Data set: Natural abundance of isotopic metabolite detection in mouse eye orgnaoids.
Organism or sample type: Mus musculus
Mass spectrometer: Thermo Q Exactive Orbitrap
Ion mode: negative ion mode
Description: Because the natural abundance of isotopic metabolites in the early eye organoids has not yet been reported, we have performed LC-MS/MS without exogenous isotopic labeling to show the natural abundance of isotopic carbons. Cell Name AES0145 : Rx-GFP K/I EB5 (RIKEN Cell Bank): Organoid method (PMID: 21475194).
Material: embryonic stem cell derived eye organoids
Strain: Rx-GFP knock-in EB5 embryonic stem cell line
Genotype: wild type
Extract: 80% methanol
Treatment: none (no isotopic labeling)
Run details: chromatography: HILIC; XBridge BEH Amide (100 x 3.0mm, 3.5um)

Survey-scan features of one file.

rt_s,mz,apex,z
880,809.027,6.1e5,-
880,591.025,5.8e5,-
880,850.031,5.3e5,1
880,791.988,4.9e5,-
880,717.048,4.5e5,1
880,61.227,3.3e5,-
880,305.038,2.5e5,-
880,141.001,2.5e5,-
880,862.514,2.4e5,2
880,781.010,1.8e5,-
880,840.979,1.6e5,-
880,728.025,1.5e5,-
880,721.963,1.3e5,-
880,838.551,1.3e5,-
880,446.981,7.8e4,-
880,117.260,6.5e4,-
880,228.118,6.1e4,-
880,63.891,5.8e4,-
880,887.039,5.3e4,-
881,141.063,6.2e5,-
881,533.991,5.6e5,-
881,798.050,5.3e5,-
881,575.998,4.2e5,-
881,657.500,3.7e5,-
881,833.489,1.8e5,-
881,141.195,1.6e5,-
881,534.493,1.6e5,-
881,70.339,1.6e5,-
881,304.880,1.5e5,-
881,130.082,1.5e5,-
881,130.047,9.9e4,-
881,117.069,8.9e4,-
881,669.981,8.7e4,-
881,265.141,8.4e4,-
881,223.112,8.2e4,-
881,305.170,8.1e4,-
881,97.027,6.8e4,-
883,686.022,4.7e5,-
883,141.036,4.0e5,-
883,160.062,1.4e5,-
883,665.988,1.2e5,-
883,131.045,1.0e5,-
883,636.496,1.0e5,-
883,140.986,9.3e4,-
883,121.041,8.6e4,-
883,756.547,6.7e4,-
885,116.037,6.5e4,-
886,89.022,3.5e5,-
886,82.003,2.3e5,-
886,817.516,9.2e4,-
886,595.493,8.0e4,-
886,897.504,6.6e4,-
888,140.998,4.0e5,-
888,148.071,1.0e5,-
888,444.084,8.6e4,-
888,201.038,7.0e4,-
888,582.047,6.1e4,-
889,140.993,1.2e5,-
889,182.013,8.3e4,-
889,141.107,7.9e4,-
889,690.997,7.6e4,-
889,129.077,6.8e4,-
889,221.104,5.6e4,-
889,285.182,5.3e4,-
891,550.987,1.0e5,-
891,141.066,1.0e5,-
893,814.023,1.3e5,-
893,387.227,7.0e4,-
893,89.034,6.4e4,-
893,90.031,6.2e4,-
893,89.015,4.9e4,-
894,141.061,9.6e5,-
894,387.006,2.1e5,-
894,203.150,1.3e5,-
894,305.163,1.1e5,-
894,223.108,1.1e5,-
894,718.472,8.4e4,-
894,148.080,7.3e4,-
894,687.026,7.0e4,-
894,858.520,6.1e4,-
896,500.043,5.8e4,-
896,795.981,5.8e4,-
896,494.994,5.4e4,-
899,142.022,3.0e5,-
899,710.986,1.3e5,-
899,788.996,1.1e5,-
899,294.176,1.1e5,-
899,587.476,1.0e5,-
899,606.998,9.2e4,-
899,751.990,6.4e4,-
901,141.063,5.6e5,-
901,141.036,2.8e5,3
901,82.003,2.1e5,-
901,758.974,1.9e5,-
901,500.977,1.4e5,-
901,673.978,9.3e4,-
901,198.150,9.2e4,-
901,120.067,9.1e4,-
901,729.979,8.9e4,-
901,97.027,8.0e4,-
901,763.469,7.0e4,-
901,200.054,5.2e4,-
902,508.964,2.8e5,1
902,717.970,1.9e5,-
902,135.068,1.1e5,-
902,647.975,1.0e5,-
902,157.994,8.9e4,-
902,658.978,8.7e4,-
902,346.065,8.6e4,-
902,177.125,7.9e4,-
902,202.015,7.8e4,-
902,418.974,7.1e4,-
902,157.080,6.2e4,-
902,541.977,5.3e4,-
902,121.032,5.1e4,-
902,73.003,4.9e4,-
904,141.062,1.0e6,-
904,635.965,1.3e5,-
904,688.978,1.3e5,-
904,665.487,1.3e5,-
904,852.959,1.1e5,-
904,606.971,1.1e5,-
904,755.982,9.8e4,-
904,181.072,9.0e4,-
904,688.949,7.9e4,-
904,554.492,6.9e4,-
904,210.008,6.4e4,-
904,684.985,6.4e4,-
904,251.125,6.0e4,-
906,360.989,3.5e5,-
906,138.067,2.7e5,-
906,594.962,1.1e5,-
906,130.243,1.1e5,-
906,504.971,1.0e5,-
906,674.083,1.0e5,-
906,712.967,9.8e4,-
906,565.971,7.5e4,-
906,729.949,7.4e4,-
906,136.040,5.8e4,-
906,778.941,5.7e4,-
906,546.473,5.4e4,-
907,532.982,2.7e5,-
907,680.962,2.3e5,-
907,122.985,5.5e4,-
909,179.038,6.6e5,-
909,328.984,5.4e5,1
909,450.980,2.2e5,-
909,130.082,2.0e5,-
909,426.962,1.6e5,-
909,90.048,1.6e5,-
909,598.955,1.3e5,-
909,120.017,8.2e4,-
909,524.967,7.1e4,-
909,123.048,7.1e4,-
910,140.973,5.8e5,-
910,65.014,5.0e5,-
910,263.097,3.9e5,-
910,89.002,2.6e5,-
910,278.986,2.0e5,-
910,368.977,1.6e5,-
910,130.047,1.0e5,-
910,136.052,8.9e4,-
910,447.035,7.0e4,-
910,244.113,6.6e4,-
910,119.025,5.3e4,-
910,221.031,4.9e4,-
912,74.025,6.5e5,-
912,246.981,5.3e5,-
912,196.994,2.7e5,-
912,83.025,1.7e5,-
912,154.947,1.0e5,-
912,89.035,9.2e4,-
912,178.973,9.0e4,-
912,116.046,6.4e4,-
914,172.958,1.0e6,-
914,94.981,5.1e5,-
914,89.022,5.0e5,-
914,89.047,2.6e5,-
914,61.988,2.3e5,-
914,173.957,9.8e4,-
914,232.979,9.7e4,-
914,131.084,9.7e4,-
914,116.928,8.7e4,-
914,434.949,6.8e4,-
914,101.061,5.0e4,-
915,324.083,1.5e5,-
915,344.958,9.6e4,-
917,130.082,1.6e5,-
917,365.032,1.3e5,1
917,262.955,1.0e5,-
917,204.971,9.7e4,-
917,100.986,8.2e4,-
917,89.014,5.7e4,-
920,61.020,3.1e5,-
920,132.946,1.2e5,-
920,286.974,9.0e4,-
920,108.902,8.9e4,-
920,281.163,7.2e4,-
920,144.975,6.5e4,-
920,352.946,5.3e4,-
